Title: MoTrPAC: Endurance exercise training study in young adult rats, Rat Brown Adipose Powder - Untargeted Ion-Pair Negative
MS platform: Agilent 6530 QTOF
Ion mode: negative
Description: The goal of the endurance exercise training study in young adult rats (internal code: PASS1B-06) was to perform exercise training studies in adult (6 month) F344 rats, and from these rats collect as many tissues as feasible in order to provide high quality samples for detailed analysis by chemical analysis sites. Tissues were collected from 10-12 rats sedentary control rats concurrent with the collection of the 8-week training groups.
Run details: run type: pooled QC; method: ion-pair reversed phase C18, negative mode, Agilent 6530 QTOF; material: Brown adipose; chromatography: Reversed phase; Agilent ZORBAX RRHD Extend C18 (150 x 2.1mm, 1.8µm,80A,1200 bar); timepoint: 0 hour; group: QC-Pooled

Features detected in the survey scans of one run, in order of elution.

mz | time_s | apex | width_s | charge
632.956 | 124 | 3.3e3 | 15 | -
252.969 | 124 | 3.2e3 | 11 | -
656.958 | 124 | 3.1e3 | 11 | -
481.987 | 124 | 2.8e3 | 13 | -
714.951 | 124 | 2.7e3 | 11 | -
614.928 | 124 | 2.6e3 | 17 | -
658.953 | 124 | 2.2e3 | 8 | -
545.016 | 125 | 5.2e3 | 18 | -
482.983 | 125 | 4.3e3 | 20 | -
516.955 | 125 | 4.2e3 | 17 | -
442.043 | 127 | 4.2e3 | 5 | -
524.045 | 127 | 2.7e3 | 7 | -
438.032 | 127 | 2.2e3 | 11 | -
338.057 | 128 | 9.0e3 | 9 | 1
420.060 | 128 | 6.4e3 | 7 | 1
356.029 | 128 | 4.2e3 | 10 | -
284.052 | 128 | 2.6e3 | 10 | -
378.011 | 128 | 2.5e3 | 9 | -
360.039 | 128 | 2.2e3 | 12 | -
460.012 | 128 | 2.2e3 | 7 | -
262.070 | 129 | 5.9e3 | 11 | -
491.133 | 130 | 7.8e3 | 10 | -
354.083 | 130 | 6.5e3 | 9 | -
509.105 | 130 | 2.6e3 | 9 | -
327.063 | 130 | 2.5e3 | 9 | -
783.226 | 130 | 2.4e3 | 5 | 1
531.088 | 130 | 2.2e3 | 7 | -
409.130 | 131 | 8.6e3 | 9 | 1
536.208 | 131 | 4.6e3 | 5 | -
250.952 | 131 | 3.2e3 | 9 | -
392.153 | 131 | 3.1e3 | 7 | -
598.136 | 131 | 2.6e3 | 8 | -
644.207 | 131 | 2.5e3 | 7 | -
573.134 | 131 | 2.5e3 | 11 | -
342.174 | 131 | 2.5e3 | 7 | -
399.100 | 131 | 2.4e3 | 6 | -
562.206 | 132 | 6.4e3 | 8 | 1
189.097 | 132 | 5.9e3 | 9 | -
339.164 | 132 | 4.6e3 | 7 | -
405.105 | 132 | 4.1e3 | 7 | -
548.155 | 132 | 3.7e3 | 6 | -
520.155 | 132 | 3.5e3 | 7 | -
580.169 | 132 | 3.4e3 | 7 | 1
519.122 | 132 | 2.9e3 | 7 | -
651.250 | 132 | 2.9e3 | 5 | -
500.170 | 132 | 2.9e3 | 7 | -
492.240 | 132 | 2.8e3 | 6 | -
497.151 | 132 | 2.7e3 | 10 | -
586.183 | 132 | 2.6e3 | 6 | -
504.194 | 132 | 2.5e3 | 5 | -
531.191 | 132 | 2.3e3 | 8 | -
715.283 | 132 | 2.3e3 | 6 | -
480.203 | 133 | 1.1e4 | 7 | 1
486.221 | 133 | 1.0e4 | 7 | 1
289.185 | 133 | 9.4e3 | 7 | -
436.242 | 133 | 8.7e3 | 6 | 1
415.148 | 133 | 7.1e3 | 8 | 1
633.280 | 133 | 5.6e3 | 7 | 1
498.175 | 133 | 5.1e3 | 7 | -
639.299 | 133 | 4.9e3 | 6 | -
457.181 | 133 | 4.6e3 | 7 | -
612.199 | 133 | 4.6e3 | 6 | -
427.102 | 133 | 4.4e3 | 8 | -
568.225 | 133 | 4.3e3 | 8 | -
589.319 | 133 | 4.3e3 | 6 | -
152.030 | 133 | 3.4e3 | 13 | -
689.285 | 133 | 3.4e3 | 6 | -
601.271 | 133 | 2.8e3 | 6 | -
507.165 | 133 | 2.8e3 | 6 | -
551.142 | 133 | 2.5e3 | 7 | -
454.216 | 133 | 2.5e3 | 6 | -
473.061 | 133 | 2.5e3 | 12 | -
501.149 | 133 | 2.5e3 | 6 | -
522.153 | 133 | 2.5e3 | 6 | -
379.121 | 133 | 2.4e3 | 6 | -
701.230 | 133 | 2.3e3 | 6 | -
308.047 | 133 | 2.2e3 | 8 | -
304.103 | 134 | 9.0e3 | 8 | -
448.195 | 134 | 4.1e3 | 8 | -
451.165 | 134 | 3.4e3 | 7 | -
469.137 | 134 | 3.0e3 | 8 | -
429.099 | 134 | 2.4e3 | 9 | -
492.136 | 134 | 2.2e3 | 8 | -
236.004 | 135 | 3.3e3 | 15 | -
398.062 | 135 | 3.1e3 | 10 | -
533.168 | 135 | 3.1e3 | 6 | -
467.045 | 135 | 3.1e3 | 13 | -
380.091 | 135 | 2.9e3 | 10 | -
386.107 | 135 | 2.8e3 | 9 | -
325.043 | 136 | 6.4e3 | 8 | -
462.097 | 136 | 2.9e3 | 9 | -
424.139 | 136 | 2.7e3 | 13 | -
326.989 | 137 | 3.1e3 | 12 | -
616.091 | 137 | 2.3e3 | 14 | -
502.051 | 137 | 2.3e3 | 9 | -
463.014 | 138 | 5.5e3 | 4 | -
528.070 | 138 | 4.2e3 | 8 | -
480.986 | 138 | 3.8e3 | 7 | -
710.052 | 138 | 2.5e3 | 7 | -
610.074 | 138 | 2.3e3 | 14 | -
